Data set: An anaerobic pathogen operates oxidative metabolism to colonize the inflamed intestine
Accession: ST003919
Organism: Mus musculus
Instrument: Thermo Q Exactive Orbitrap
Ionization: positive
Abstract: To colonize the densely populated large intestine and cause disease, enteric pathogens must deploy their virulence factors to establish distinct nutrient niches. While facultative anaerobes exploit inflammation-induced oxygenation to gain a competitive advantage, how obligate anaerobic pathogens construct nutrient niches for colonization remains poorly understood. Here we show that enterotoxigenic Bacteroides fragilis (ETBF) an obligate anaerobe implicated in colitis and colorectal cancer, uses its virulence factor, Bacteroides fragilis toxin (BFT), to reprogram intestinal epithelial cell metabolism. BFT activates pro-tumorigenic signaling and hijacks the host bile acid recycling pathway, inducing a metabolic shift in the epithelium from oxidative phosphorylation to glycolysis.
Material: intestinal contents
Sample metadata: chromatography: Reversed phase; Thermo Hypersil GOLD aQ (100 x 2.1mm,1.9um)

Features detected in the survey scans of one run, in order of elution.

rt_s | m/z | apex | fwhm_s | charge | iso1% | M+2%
422 | 346.1973 | 1.9e6 | 3 | 1 | 17 | -
422 | 270.1650 | 4.1e6 | 3 | 2 | 32 | -
422 | 147.0441 | 9.4e5 | 2 | 1 | 12 | -
423 | 631.3662 | 3.3e6 | 3 | 1 | 32 | 7
423 | 393.2859 | 9.4e5 | 2 | 1 | 22 | -
423 | 118.0862 | 2.0e6 | 1 | - | - | -
423 | 360.2128 | 9.2e5 | 3 | 1 | 19 | -
424 | 479.2537 | 8.5e5 | 2 | 2 | 48 | -
424 | 369.1656 | 5.0e6 | 3 | 1 | 17 | 2
424 | 391.1475 | 8.3e5 | 3 | 1 | 15 | -
424 | 118.0862 | 1.9e6 | 1 | - | - | -
425 | 442.5894 | 3.5e6 | 2 | 3 | 61 | -
425 | 663.3804 | 5.1e6 | 2 | 2 | 72 | -
426 | 245.1861 | 7.9e6 | 3 | 1 | 13 | 1
426 | 650.8407 | 2.4e6 | 3 | 2 | 61 | -
428 | 446.2559 | 1.5e6 | 3 | 2 | 45 | -
429 | 118.0862 | 2.0e6 | 11 | - | - | -
429 | 83.0609 | 8.3e5 | 3 | - | - | -
430 | 515.2550 | 1.4e6 | 2 | 3 | 75 | -
430 | 211.1330 | 9.8e5 | 3 | 1 | 13 | -
430 | 409.7240 | 5.2e6 | 3 | 2 | 40 | -
430 | 538.2860 | 1.4e6 | 3 | 1 | 29 | 6
430 | 209.1537 | 9.0e5 | 3 | 1 | 13 | -
432 | 146.0601 | 2.0e6 | 1 | - | - | -
432 | 248.1143 | 1.3e6 | 3 | 1 | 12 | 5
432 | 207.1381 | 1.2e6 | 3 | 1 | 16 | -
432 | 387.2012 | 1.1e6 | 3 | 1 | 20 | -
432 | 83.0609 | 9.4e5 | 3 | - | - | -
432 | 74.0964 | 9.3e5 | 72 | - | - | -
432 | 565.1553 | 4.1e6 | 3 | 1 | 28 | 6
433 | 146.0601 | 3.0e6 | 1 | 1 | 11 | -
433 | 435.2583 | 5.0e6 | 3 | 2 | 45 | -
433 | 394.7426 | 3.2e6 | 7 | 1 | 9 | -
433 | 329.1343 | 1.9e6 | 4 | - | - | -
433 | 214.0475 | 1.6e6 | 4 | 1 | 12 | -
433 | 263.4975 | 1.6e6 | 7 | 3 | 37 | -
433 | 346.2220 | 1.4e6 | 3 | 3 | 56 | -
433 | 518.8295 | 1.0e6 | 3 | 2 | 61 | -
434 | 460.7455 | 3.4e6 | 3 | 2 | 48 | -
434 | 395.2444 | 1.2e6 | 7 | 1 | 5 | -
